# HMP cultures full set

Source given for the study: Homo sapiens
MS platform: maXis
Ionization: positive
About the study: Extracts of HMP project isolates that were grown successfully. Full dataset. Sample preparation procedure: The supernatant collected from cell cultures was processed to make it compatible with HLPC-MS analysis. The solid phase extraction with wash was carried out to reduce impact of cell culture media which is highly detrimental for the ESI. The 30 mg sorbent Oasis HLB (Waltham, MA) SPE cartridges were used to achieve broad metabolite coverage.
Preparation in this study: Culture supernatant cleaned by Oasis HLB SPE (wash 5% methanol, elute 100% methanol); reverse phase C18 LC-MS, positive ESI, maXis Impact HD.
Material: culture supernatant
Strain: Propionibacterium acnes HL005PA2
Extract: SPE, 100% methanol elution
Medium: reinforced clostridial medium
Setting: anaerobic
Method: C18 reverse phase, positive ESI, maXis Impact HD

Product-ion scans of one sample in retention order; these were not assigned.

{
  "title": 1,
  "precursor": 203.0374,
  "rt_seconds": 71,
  "m_z": [79.073, 116.035, 117.059, 125.068, 126.067, 127.040, 128.041, 142.061, 143.071, 181.016, 187.819, 188.070, 189.082, 203.038],
  "ab": [8, 12, 7, 8, 8, 100, 11, 11, 9, 7, 8, 28, 11, 14]
}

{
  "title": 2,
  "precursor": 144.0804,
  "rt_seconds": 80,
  "m_z": [84.965, 90.988, 104.007, 115.054, 118.067, 118.942, 125.060, 127.041, 128.048, 144.082],
  "ab": [7, 10, 7, 7, 8, 6, 6, 9, 4, 100]
}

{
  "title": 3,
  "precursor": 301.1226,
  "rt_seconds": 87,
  "m_z": [129.106, 130.063, 131.070, 136.076, 142.068, 197.117, 213.113, 227.176, 242.093, 261.124, 284.102, 285.114, 289.114, 301.122],
  "ab": [12, 46, 13, 16, 11, 10, 9, 17, 10, 37, 42, 14, 14, 100]
}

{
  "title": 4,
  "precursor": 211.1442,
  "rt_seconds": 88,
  "m_z": [84.083, 86.098, 98.060, 125.982, 138.126, 143.990, 151.124, 155.150, 170.084, 177.026, 178.052, 196.119, 200.072, 211.145],
  "ab": [6, 29, 24, 13, 16, 6, 5, 8, 6, 6, 7, 5, 6, 100]
}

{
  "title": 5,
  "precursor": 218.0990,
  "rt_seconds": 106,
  "m_z": [86.020, 104.031, 110.979, 113.036, 122.043, 128.988, 146.994, 149.040, 152.061, 161.061, 170.069, 173.074, 189.035, 207.053],
  "ab": [13, 35, 18, 100, 38, 43, 36, 12, 23, 90, 74, 13, 44, 97]
}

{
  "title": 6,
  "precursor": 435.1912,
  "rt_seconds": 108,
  "m_z": [84.082, 143.035, 161.046, 171.032, 189.045, 207.052, 227.143, 228.133, 267.138, 293.127, 320.122, 321.125, 339.136, 433.221],
  "ab": [18, 20, 26, 32, 44, 87, 26, 20, 18, 100, 20, 77, 72, 28]
}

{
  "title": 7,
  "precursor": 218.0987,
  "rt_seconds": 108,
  "m_z": [84.960, 95.031, 97.063, 110.977, 113.036, 115.071, 122.040, 128.985, 143.051, 152.062, 161.062, 170.072, 189.045, 207.053],
  "ab": [16, 22, 41, 26, 46, 37, 36, 25, 15, 17, 100, 75, 58, 55]
}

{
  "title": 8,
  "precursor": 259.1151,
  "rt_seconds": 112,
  "m_z": [84.081, 127.987, 129.098, 149.119, 158.082, 170.100, 207.055, 209.059, 219.110, 221.108, 223.105, 230.117, 235.042, 259.118],
  "ab": [12, 6, 14, 6, 6, 6, 10, 6, 6, 6, 6, 8, 15, 100]
}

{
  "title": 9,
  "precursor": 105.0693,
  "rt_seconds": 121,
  "m_z": [105.070],
  "ab": [100]
}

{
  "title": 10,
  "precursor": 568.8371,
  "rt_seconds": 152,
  "m_z": [84.081, 86.096, 115.086, 129.102, 133.061, 197.128, 198.124, 213.087, 226.119, 230.113, 231.116, 329.180, 339.202, 468.244],
  "ab": [3, 4, 3, 7, 3, 2, 5, 7, 16, 100, 11, 3, 5, 5]
}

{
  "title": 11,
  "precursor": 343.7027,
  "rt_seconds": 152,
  "m_z": [112.086, 120.080, 127.087, 142.098, 155.082, 156.095, 157.108, 169.108, 186.134, 197.103, 214.129, 229.155, 230.156, 311.182],
  "ab": [21, 13, 22, 30, 15, 14, 9, 34, 25, 12, 57, 100, 10, 10]
}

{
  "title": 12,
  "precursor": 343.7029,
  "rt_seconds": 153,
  "m_z": [112.087, 120.081, 127.087, 142.098, 155.081, 156.095, 157.108, 169.109, 186.135, 197.102, 214.130, 229.155, 230.158, 311.184],
  "ab": [12, 10, 10, 35, 8, 17, 6, 16, 12, 8, 35, 100, 11, 10]
}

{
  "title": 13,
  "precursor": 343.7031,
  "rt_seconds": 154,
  "m_z": [86.097, 112.087, 120.080, 127.085, 142.097, 155.082, 156.096, 169.109, 186.134, 197.103, 214.130, 229.155, 230.157, 311.183],
  "ab": [12, 14, 10, 9, 29, 7, 14, 16, 13, 7, 34, 100, 12, 10]
}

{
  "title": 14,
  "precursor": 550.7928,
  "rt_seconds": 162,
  "m_z": [116.070, 120.080, 136.076, 155.082, 183.149, 213.087, 217.134, 230.114, 231.116, 235.144, 245.129, 263.140, 337.223, 365.220],
  "ab": [5, 6, 27, 17, 7, 9, 12, 100, 10, 15, 8, 7, 11, 17]
}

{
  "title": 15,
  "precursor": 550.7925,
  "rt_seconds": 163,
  "m_z": [120.080, 127.086, 136.076, 155.081, 183.149, 213.087, 217.133, 230.114, 231.116, 235.144, 245.128, 263.139, 337.223, 365.218],
  "ab": [5, 5, 28, 18, 8, 9, 14, 100, 11, 15, 8, 9, 12, 18]
}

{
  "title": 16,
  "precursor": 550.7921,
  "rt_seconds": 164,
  "m_z": [120.080, 136.075, 155.081, 183.149, 213.087, 217.134, 230.113, 231.116, 235.143, 245.128, 263.139, 337.224, 365.218, 366.220],
  "ab": [5, 27, 18, 9, 8, 13, 100, 10, 16, 8, 9, 12, 18, 5]
}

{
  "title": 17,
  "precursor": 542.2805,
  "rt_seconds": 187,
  "m_z": [120.080, 136.075, 137.079, 183.149, 187.108, 213.090, 215.143, 217.132, 229.155, 337.229, 360.172, 365.225, 475.225, 507.494],
  "ab": [27, 100, 26, 37, 22, 34, 27, 34, 21, 28, 23, 25, 23, 23]
}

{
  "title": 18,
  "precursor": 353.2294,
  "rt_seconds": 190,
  "m_z": [86.098, 106.067, 116.064, 139.113, 140.072, 151.122, 163.023, 168.088, 196.133, 309.218, 338.143, 351.175, 351.212, 353.229],
  "ab": [2, 2, 2, 2, 2, 2, 2, 2, 4, 2, 2, 4, 11, 100]
}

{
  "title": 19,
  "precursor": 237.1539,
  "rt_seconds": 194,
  "m_z": [135.091, 161.105, 163.089, 165.014, 181.096, 182.099, 190.030, 194.114, 195.114, 197.128, 201.156, 212.071, 218.166, 237.155],
  "ab": [14, 10, 11, 10, 12, 11, 16, 26, 14, 11, 13, 10, 11, 100]
}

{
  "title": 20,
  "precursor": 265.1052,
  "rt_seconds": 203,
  "m_z": [111.977, 115.109, 128.988, 165.051, 191.105, 197.130, 207.029, 217.002, 231.950, 235.009, 243.000, 243.042, 246.183, 265.103],
  "ab": [7, 6, 8, 11, 7, 8, 6, 9, 7, 7, 6, 9, 10, 100]
}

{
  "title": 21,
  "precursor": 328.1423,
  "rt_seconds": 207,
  "m_z": [201.094, 207.092, 209.103, 216.116, 238.111, 245.128, 257.119, 280.120, 287.132, 289.121, 298.129, 299.141, 310.134, 328.141],
  "ab": [11, 16, 11, 13, 35, 13, 21, 23, 23, 16, 100, 17, 72, 47]
}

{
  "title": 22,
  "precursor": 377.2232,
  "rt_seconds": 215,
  "m_z": [91.040, 117.057, 120.083, 160.100, 166.086, 186.915, 207.040, 235.177, 244.981, 246.953, 329.132, 331.108, 337.002, 377.222],
  "ab": [6, 7, 9, 7, 11, 8, 7, 8, 7, 6, 7, 10, 6, 100]
}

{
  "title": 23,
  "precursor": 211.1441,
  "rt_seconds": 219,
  "m_z": [84.962, 86.097, 114.091, 125.986, 139.088, 153.058, 154.074, 155.110, 168.037, 170.958, 179.213, 184.952, 195.045, 211.145],
  "ab": [7, 30, 9, 6, 9, 8, 12, 6, 7, 8, 8, 9, 6, 100]
}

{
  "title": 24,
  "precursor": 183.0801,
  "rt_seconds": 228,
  "m_z": [77.037, 84.955, 86.093, 99.057, 105.033, 106.036, 116.970, 132.965, 143.951, 159.969, 160.094, 169.057, 170.955, 177.980],
  "ab": [9, 8, 11, 7, 100, 17, 7, 8, 11, 51, 14, 11, 10, 17]
}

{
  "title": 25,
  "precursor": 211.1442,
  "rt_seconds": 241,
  "m_z": [86.095, 114.090, 125.134, 125.986, 130.983, 131.932, 140.139, 154.075, 171.988, 181.004, 185.028, 208.031, 211.146],
  "ab": [15, 5, 4, 14, 6, 4, 5, 10, 6, 6, 5, 4, 100]
}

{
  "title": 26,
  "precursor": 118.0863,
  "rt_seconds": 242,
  "m_z": [116.019, 118.085],
  "ab": [13, 100]
}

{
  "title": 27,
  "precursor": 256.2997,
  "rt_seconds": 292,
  "m_z": [85.102, 143.086, 155.084, 165.087, 197.136, 233.984, 235.988, 237.057, 238.001, 251.179, 253.971, 254.145, 256.302],
  "ab": [10, 7, 6, 9, 7, 7, 9, 7, 7, 5, 4, 10, 100]
}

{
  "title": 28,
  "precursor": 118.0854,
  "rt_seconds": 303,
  "m_z": [76.927, 118.085],
  "ab": [11, 100]
}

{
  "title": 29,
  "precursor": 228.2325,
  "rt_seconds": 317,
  "m_z": [74.931, 84.960, 85.097, 86.095, 102.090, 114.047, 116.952, 118.976, 154.123, 169.051, 186.135, 212.240, 223.006, 228.235],
  "ab": [10, 5, 5, 7, 9, 4, 11, 10, 6, 10, 9, 10, 7, 100]
}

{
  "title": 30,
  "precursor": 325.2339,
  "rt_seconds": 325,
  "m_z": [75.057, 112.026, 136.064, 148.078, 170.014, 179.012, 199.079, 247.067, 260.922, 279.040, 282.111, 304.070, 321.094, 325.235],
  "ab": [14, 11, 9, 10, 15, 14, 14, 11, 9, 20, 10, 15, 10, 100]
}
